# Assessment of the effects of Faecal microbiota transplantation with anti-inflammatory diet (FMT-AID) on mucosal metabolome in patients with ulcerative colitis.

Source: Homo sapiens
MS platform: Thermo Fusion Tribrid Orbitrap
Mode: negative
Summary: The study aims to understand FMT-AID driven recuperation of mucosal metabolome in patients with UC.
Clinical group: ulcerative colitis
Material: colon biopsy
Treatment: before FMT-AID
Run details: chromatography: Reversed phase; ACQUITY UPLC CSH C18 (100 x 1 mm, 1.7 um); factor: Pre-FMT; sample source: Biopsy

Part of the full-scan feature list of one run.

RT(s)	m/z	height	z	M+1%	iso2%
474	206.0822	6.8e4	-	-	-
474	338.1726	5.6e4	-	-	-
474	489.2363	4.1e4	-	-	-
474	139.0763	3.5e4	-	-	-
475	387.2255	1.8e5	1	20	-
475	471.1868	1.6e5	-	-	-
475	179.0349	1.3e5	-	-	-
475	173.4683	5.5e4	-	-	-
475	423.2023	4.5e4	-	-	-
475	217.1082	4.2e4	-	-	-
475	397.2461	4.0e4	-	-	-
475	882.4930	3.8e4	2	103	-
475	622.7533	2.6e4	-	-	-
475	374.2087	2.6e4	-	-	-
477	442.2679	9.0e4	-	-	-
477	441.2362	4.2e4	-	-	-
477	218.0857	3.8e4	-	-	-
477	399.2618	3.6e4	-	-	-
477	157.0505	3.5e4	-	-	-
477	443.2882	3.3e4	-	-	-
477	429.2362	3.1e4	-	-	-
477	334.1777	2.4e4	-	-	-
479	138.0195	9.9e4	-	-	-
479	270.0961	7.8e4	-	-	-
479	247.0825	6.7e4	-	-	-
479	910.4911	6.3e4	-	-	-
479	157.0869	3.9e4	-	-	-
479	437.2775	3.8e4	-	-	-
479	184.0978	2.7e4	-	-	-
479	302.0341	2.3e4	-	-	-
479	456.1783	1.9e4	-	-	-
479	461.2411	1.5e4	-	-	-
481	270.1171	8.3e4	-	-	-
481	486.2578	7.9e4	-	-	-
481	621.3006	7.2e4	-	-	-
481	189.0768	5.5e4	-	-	-
481	340.1881	5.3e4	-	-	-
481	657.3112	5.1e4	-	-	-
481	542.2840	4.8e4	-	-	-
481	227.1289	3.7e4	-	-	-
481	164.0352	2.9e4	-	-	-
481	544.2039	1.5e4	-	-	-
481	376.2247	1.5e4	-	-	-
483	826.9136	1.0e5	2	100	-
483	733.3216	8.1e4	-	-	-
483	723.8349	6.4e4	-	-	-
483	541.3363	5.2e4	-	-	-
483	726.4172	3.7e4	-	-	-
483	454.2677	2.8e4	-	-	-
483	374.1760	2.3e4	-	-	-
483	461.2072	2.0e4	-	-	-
483	496.3151	1.7e4	-	-	-
484	274.1121	1.4e5	-	-	-
484	364.1255	3.3e4	-	-	-
484	486.2940	1.9e4	-	-	-
484	799.3864	1.8e4	-	-	-
486	502.2526	1.9e5	1	23	-
486	617.3314	3.8e4	-	-	-
486	145.0505	2.2e4	-	-	-
486	229.1082	1.9e4	-	-	-
486	471.2830	1.7e4	-	-	-
488	515.2841	1.6e5	-	-	-
488	477.2724	5.1e4	-	-	-
488	514.2889	2.7e4	-	-	-
488	717.3001	2.4e4	-	-	-
488	413.2775	2.1e4	-	-	-
488	332.1541	2.1e4	-	-	-
488	514.3253	1.7e4	-	-	-
488	462.1922	1.7e4	-	-	-
488	528.3046	1.5e4	-	-	-
490	809.4432	1.5e5	1	46	-
490	227.0925	8.7e4	-	-	-
490	175.0974	3.9e4	-	-	-
490	356.2559	3.3e4	-	-	-
490	186.0559	2.0e4	-	-	-
491	151.0399	7.0e4	-	-	-
491	197.0818	3.6e4	-	-	-
491	238.0722	3.0e4	-	-	-
491	304.0805	2.4e4	-	-	-
491	290.1071	2.2e4	-	-	-
491	269.1033	2.1e4	-	-	-
491	186.1135	2.0e4	-	-	-
493	217.1081	1.2e5	-	-	-
493	685.3538	9.6e4	-	-	-
493	468.2469	8.5e4	-	-	-
493	692.3424	4.4e4	-	-	-
493	424.1554	4.0e4	-	-	-
493	120.0123	3.5e4	-	-	-
493	220.0979	3.4e4	-	-	-
493	239.0536	1.9e4	-	-	-
493	258.0985	1.9e4	-	-	-
495	343.1402	2.2e5	1	13	-
495	261.1346	2.2e5	-	-	-
495	127.0763	1.1e5	-	-	-
495	333.1114	4.6e4	-	-	-
495	478.1508	2.0e4	-	-	-
495	833.4309	2.0e4	-	-	-
495	237.0770	1.9e4	-	-	-
497	487.2417	1.9e5	-	-	-
497	303.1387	1.0e5	-	-	-
